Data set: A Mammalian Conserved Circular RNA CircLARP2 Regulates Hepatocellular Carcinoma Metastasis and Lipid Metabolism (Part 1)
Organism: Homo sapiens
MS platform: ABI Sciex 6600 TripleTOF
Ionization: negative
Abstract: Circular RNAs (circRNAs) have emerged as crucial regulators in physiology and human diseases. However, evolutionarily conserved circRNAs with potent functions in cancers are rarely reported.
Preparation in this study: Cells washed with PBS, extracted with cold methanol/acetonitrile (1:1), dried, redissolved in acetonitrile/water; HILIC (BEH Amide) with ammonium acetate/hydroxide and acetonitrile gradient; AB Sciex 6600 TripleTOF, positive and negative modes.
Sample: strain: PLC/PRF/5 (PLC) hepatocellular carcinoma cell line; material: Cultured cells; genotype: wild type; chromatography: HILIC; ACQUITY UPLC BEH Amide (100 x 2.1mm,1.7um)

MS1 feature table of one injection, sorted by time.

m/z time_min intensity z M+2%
282.029 7.54 4.5e3 - -
420.009 7.54 2.0e3 - -
564.036 7.54 2.0e3 - -
400.974 7.54 1.6e3 - -
273.038 7.54 1.2e3 - -
78.717 7.54 1.2e3 - -
807.999 7.55 6.5e3 - -
646.009 7.55 2.6e3 - -
564.267 7.56 5.0e3 - -
1153.086 7.56 4.9e3 1 -
591.051 7.56 3.2e3 - -
573.037 7.56 3.2e3 1 -
232.009 7.56 2.0e3 - -
1175.070 7.56 2.0e3 - -
991.030 7.56 2.0e3 - -
570.063 7.56 1.6e3 - -
668.019 7.56 1.2e3 - -
120.980 7.57 4.5e3 - -
798.066 7.57 4.2e3 1 -
176.935 7.57 2.6e3 - -
686.025 7.57 2.4e3 - -
157.126 7.57 2.0e3 - -
697.089 7.57 2.0e3 - -
706.978 7.57 1.6e3 - -
770.098 7.57 1.6e3 - -
468.082 7.57 1.2e3 - -
1176.052 7.57 1.2e3 - -
507.957 7.57 1.2e3 - -
632.102 7.58 3.4e3 - -
311.977 7.58 2.0e3 - -
557.079 7.58 2.0e3 - -
644.020 7.58 1.6e3 - -
669.019 7.59 3.7e3 - -
238.890 7.59 3.6e3 - -
768.144 7.59 2.7e3 - -
61.990 7.59 2.5e3 - -
176.931 7.59 2.0e3 - -
567.122 7.59 1.9e3 - -
192.017 7.60 6.1e3 - -
259.017 7.60 1.9e3 - -
769.133 7.60 1.2e3 - -
443.047 7.62 2.0e3 - -
627.110 7.62 1.9e3 - -
632.074 7.62 1.9e3 - -
141.011 7.62 1.9e3 - -
398.018 7.63 3.1e3 - -
581.046 7.63 2.6e3 - -
475.100 7.63 2.0e3 - -
911.076 7.63 1.3e3 - -
401.014 7.64 6.8e3 - -
835.285 7.64 4.7e3 1 -
522.038 7.64 2.7e3 - -
917.066 7.64 1.6e3 - -
473.073 7.65 2.0e3 - -
343.020 7.65 1.9e3 - -
171.139 7.65 1.3e3 - -
467.092 7.66 2.9e3 - -
511.086 7.66 2.5e3 - -
495.042 7.66 2.4e3 - -
291.082 7.66 1.7e3 - -
396.052 7.66 1.7e3 - -
398.013 7.66 1.5e3 - -
463.104 7.66 1.0e3 - -
61.989 7.67 7.8e3 - -
426.028 7.67 3.0e3 - -
110.986 7.67 2.9e3 - -
211.002 7.67 2.1e3 - -
684.050 7.67 2.0e3 - -
591.126 7.67 1.9e3 - -
553.044 7.67 1.7e3 - -
538.042 7.67 1.3e3 - -
412.043 7.67 1.2e3 - -
453.073 7.68 8.5e3 1 -
313.043 7.68 7.7e3 1 -
472.060 7.68 6.7e3 - -
809.152 7.68 5.0e3 1 -
432.087 7.68 2.6e3 - -
260.041 7.68 2.5e3 - -
558.062 7.68 2.5e3 - -
115.003 7.68 1.8e3 - -
670.093 7.68 1.7e3 - -
227.067 7.68 1.2e3 - -
132.031 7.68 1.2e3 - -
554.121 7.69 4.7e3 1 -
526.113 7.69 4.7e3 - -
625.083 7.69 4.5e3 1 -
417.008 7.69 3.7e3 - -
399.971 7.69 3.5e3 - -
609.093 7.69 3.2e3 - -
497.101 7.69 3.2e3 - -
614.101 7.69 3.1e3 1 -
544.081 7.69 3.0e3 - -
282.040 7.69 2.7e3 - -
273.037 7.69 2.1e3 - -
469.548 7.69 1.3e3 - -
138.981 7.69 1.1e3 - -
248.972 7.69 1.0e3 - -
530.067 7.70 6.4e3 - -
647.113 7.70 6.1e3 1 -
154.062 7.70 5.1e3 - -
